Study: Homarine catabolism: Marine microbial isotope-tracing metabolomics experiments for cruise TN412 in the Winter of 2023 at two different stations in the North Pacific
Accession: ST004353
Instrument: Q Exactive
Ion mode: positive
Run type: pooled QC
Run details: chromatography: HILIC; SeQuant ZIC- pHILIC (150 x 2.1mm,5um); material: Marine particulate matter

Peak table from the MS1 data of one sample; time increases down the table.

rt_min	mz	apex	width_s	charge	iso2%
6.68	186.088	6.1e4	8	-	-
6.68	260.126	5.7e4	7	-	-
6.68	180.077	5.7e4	8	-	-
6.68	207.088	5.3e4	8	-	-
6.68	227.114	5.2e4	5	-	-
6.71	137.046	1.6e5	25	-	-
6.74	144.077	6.2e4	5	-	-
6.76	112.051	9.2e4	5	-	-
6.76	105.045	5.2e4	23	-	-
6.79	127.073	6.2e4	13	-	-
6.85	88.076	4.1e5	124	-	-
6.88	125.038	1.2e5	25	-	-
6.89	225.208	1.5e5	87	-	-
6.89	142.086	7.4e4	58	-	-
6.91	186.113	6.8e4	16	-	-
6.95	148.087	1.9e5	5	-	-
6.97	179.129	4.9e4	5	-	-
7.02	130.159	1.9e5	37	-	-
7.02	113.109	1.8e5	26	-	-
7.08	141.001	1.3e5	54	-	-
7.09	183.124	4.3e5	4	-	-
7.09	211.119	4.2e5	4	-	-
7.09	153.114	4.1e5	4	-	-
7.09	153.077	4.1e5	5	-	-
7.09	234.135	3.8e5	4	-	-
7.09	182.104	3.7e5	5	-	-
7.09	158.093	3.7e5	4	-	-
7.09	191.093	3.6e5	5	-	-
7.09	205.109	3.6e5	5	-	-
7.09	195.124	3.6e5	4	-	-
7.09	204.124	3.6e5	5	-	-
7.09	144.113	3.5e5	4	-	-
7.09	164.082	3.5e5	5	-	-
7.09	183.088	3.5e5	4	-	-
7.09	103.087	3.5e5	6	-	-
7.09	152.093	3.4e5	5	-	-
7.09	184.108	3.4e5	4	-	-
7.09	99.092	3.3e5	4	-	-
7.09	222.135	3.2e5	4	-	-
7.09	172.108	3.2e5	4	-	-
